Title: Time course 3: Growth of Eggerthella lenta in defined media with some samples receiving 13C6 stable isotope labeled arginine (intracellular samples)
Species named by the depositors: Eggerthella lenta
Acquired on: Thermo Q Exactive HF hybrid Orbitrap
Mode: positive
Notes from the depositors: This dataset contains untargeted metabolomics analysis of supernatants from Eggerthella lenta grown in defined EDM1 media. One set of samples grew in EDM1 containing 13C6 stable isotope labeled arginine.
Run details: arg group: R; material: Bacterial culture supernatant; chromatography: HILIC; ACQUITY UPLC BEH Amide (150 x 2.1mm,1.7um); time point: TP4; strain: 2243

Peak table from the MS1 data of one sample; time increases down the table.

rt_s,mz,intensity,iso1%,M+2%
133,99.969,6.3e4,-,-
133,117.074,4.9e4,-,-
133,114.935,4.4e4,-,-
133,214.031,3.1e5,-,-
133,214.112,2.4e5,-,-
133,182.976,1.9e5,-,-
133,182.978,1.8e5,-,-
133,144.977,8.7e4,-,-
133,217.098,7.1e4,-,-
133,152.107,6.4e4,-,-
133,183.001,5.4e4,-,-
133,236.213,4.9e4,-,-
133,180.138,4.9e4,-,-
133,141.102,4.9e4,-,-
133,89.107,4.9e4,-,-
133,237.232,4.8e4,-,-
133,137.108,4.5e4,-,-
133,187.981,4.3e4,-,-
133,144.972,4.3e4,-,-
134,154.123,5.7e4,-,-
134,348.311,5.1e4,-,-
134,140.967,4.9e4,-,-
134,223.144,4.7e4,-,-
134,186.168,4.6e4,-,-
134,449.814,4.3e4,-,-
134,182.993,2.0e5,-,-
134,218.122,6.4e4,-,-
134,331.916,5.1e4,-,-
134,105.070,4.7e4,-,-
134,337.121,4.2e4,-,-
135,316.321,2.4e5,-,-
135,124.076,1.6e5,-,-
135,345.037,6.0e4,-,-
137,214.064,8.8e4,-,-
137,306.902,5.6e4,-,-
137,210.185,4.3e4,-,-
137,99.014,7.5e4,-,-
137,277.860,5.4e4,-,-
137,99.969,5.2e4,-,-
137,214.044,5.1e4,-,-
137,179.064,5.0e4,-,-
138,214.035,2.3e5,-,-
138,196.178,2.3e5,-,-
138,214.119,1.1e5,-,-
138,215.105,1.0e5,-,-
138,217.098,5.6e4,-,-
138,140.967,5.6e4,-,-
138,214.205,5.0e4,-,-
138,141.929,4.8e4,-,-
139,435.820,5.5e4,-,-
139,181.015,4.2e4,-,-
139,332.316,6.7e5,25,-
139,214.145,2.7e5,-,-
139,214.060,9.0e4,-,-
139,196.144,5.9e4,-,-
139,233.122,5.7e4,-,-
139,300.310,5.6e4,-,-
139,232.113,4.6e4,-,-
140,430.389,8.4e4,-,-
140,464.723,4.9e4,-,-
141,99.014,5.9e4,-,-
141,313.322,5.5e5,24,-
141,353.911,3.5e5,13,-
141,299.306,2.2e5,-,-
141,312.884,1.5e5,-,-
141,113.035,1.3e5,-,-
141,110.097,7.9e4,-,-
141,330.895,5.7e4,-,-
141,183.001,5.5e4,-,-
141,378.906,5.2e4,-,-
141,151.123,5.2e4,-,-
141,147.978,4.9e4,-,-
142,196.206,1.3e5,-,-
142,214.977,8.2e4,-,-
142,213.208,7.9e4,-,-
142,194.174,4.5e4,-,-
142,214.123,7.8e4,-,-
142,77.999,4.9e4,-,-
143,214.053,6.0e4,-,-
143,119.071,5.0e4,-,-
144,244.867,5.9e4,-,-
144,140.966,4.8e4,-,-
144,431.824,5.6e4,-,-
144,78.042,5.1e4,-,-
144,286.274,4.9e4,-,-
145,402.358,3.3e5,21,-
145,214.030,2.7e5,-,-
145,214.151,1.5e5,-,-
145,214.070,3.4e5,-,-
145,196.153,8.4e4,-,-
145,182.969,5.9e4,-,-
145,317.216,5.7e4,-,-
145,133.927,5.5e4,-,-
145,213.974,4.6e4,-,-
145,460.270,4.4e4,-,-
145,343.212,4.2e4,-,-
146,138.092,4.2e5,9,-
146,182.978,1.6e5,-,-
146,102.055,1.2e5,-,-
146,190.090,1.1e5,-,-
146,174.128,9.4e4,-,-
146,214.119,8.5e4,-,-
146,405.824,6.4e4,-,-
146,180.138,6.0e4,-,-
146,99.055,5.8e4,-,-
146,302.269,5.7e4,-,-
146,234.115,5.2e4,-,-
146,221.994,5.1e4,-,-
146,219.048,5.0e4,-,-
146,117.110,5.0e4,-,-
146,181.170,4.9e4,-,-
146,327.138,4.6e4,-,-
146,198.134,4.6e4,-,-
146,155.154,3.6e5,-,-
146,210.185,6.0e4,-,-
147,204.105,6.6e4,-,-
147,140.967,5.7e4,-,-
147,97.965,5.0e4,-,-
147,99.948,4.3e4,-,-
147,100.039,4.1e4,-,-
148,180.150,6.9e4,-,-
148,141.991,6.6e4,-,-
148,366.798,5.2e4,-,-
148,270.316,1.9e5,25,-
148,276.897,6.3e4,-,-
148,159.149,4.9e4,-,-
149,99.014,5.5e4,-,-
149,407.824,5.1e4,-,-
149,119.975,4.5e4,-,-
149,285.290,5.2e5,19,-
149,184.206,1.4e5,-,-
149,117.074,5.6e4,-,-
149,153.102,5.0e4,-,-
149,146.097,4.9e4,-,-
149,212.201,4.9e4,-,-
149,272.903,4.3e4,-,-
150,184.989,1.2e5,-,-
150,167.090,5.3e4,-,-
150,214.150,1.7e5,-,-
151,141.953,2.3e5,-,-
151,316.321,2.1e5,22,-
151,99.014,5.4e4,-,-
151,194.173,4.6e4,-,-
151,184.540,4.2e4,-,-
151,98.097,6.1e5,-,-
151,271.275,4.7e5,-,-
151,141.928,6.7e4,-,-
151,237.232,5.4e4,-,-
151,176.144,4.7e4,-,-
151,394.353,4.1e4,-,-
152,316.212,2.6e5,17,-
152,298.097,1.8e5,-,-
152,198.196,8.7e4,-,-
152,214.064,8.6e4,-,-
152,152.107,8.0e4,-,-
152,214.128,7.2e4,-,-
152,103.131,5.6e4,-,-
152,156.150,5.1e4,-,-
153,198.177,2.9e5,-,-
153,182.977,1.6e5,-,-
153,196.156,1.1e5,-,-
153,218.154,7.9e4,-,-
153,159.027,4.8e4,-,-
153,87.004,4.7e4,-,-
153,449.814,4.6e4,-,-
153,99.092,4.3e4,-,-
153,214.147,3.0e5,13,-
153,142.004,1.8e5,-,-
153,144.976,9.0e4,-,-
153,272.278,8.9e4,-,-
153,242.285,6.2e4,-,-
154,214.067,2.2e5,-,-
154,183.985,9.2e4,-,-
154,99.014,8.9e4,-,-
154,182.998,6.2e4,-,-
154,214.047,6.3e4,-,-
155,164.074,1.9e5,-,-
155,215.105,1.1e5,-,-
155,538.723,9.4e4,-,-
155,214.123,9.1e4,-,-
155,198.196,9.1e4,-,-
155,246.243,8.7e4,-,-
155,228.268,8.1e4,-,-
155,196.188,6.0e4,-,-
155,140.967,5.0e4,-,-
155,80.050,4.7e4,-,-
155,153.139,4.6e4,-,-
156,126.091,2.4e5,-,-
156,385.379,1.8e5,-,-
156,214.058,1.1e5,-,-
156,151.097,5.0e4,-,-
156,89.107,4.5e4,-,-
156,112.087,4.3e4,-,-
156,273.298,1.1e5,-,-
156,280.166,9.9e4,-,-
157,182.154,1.5e5,-,-
157,141.929,5.3e4,-,-
157,214.977,8.1e4,-,-
158,214.067,2.0e5,-,-
158,200.075,6.0e4,-,-
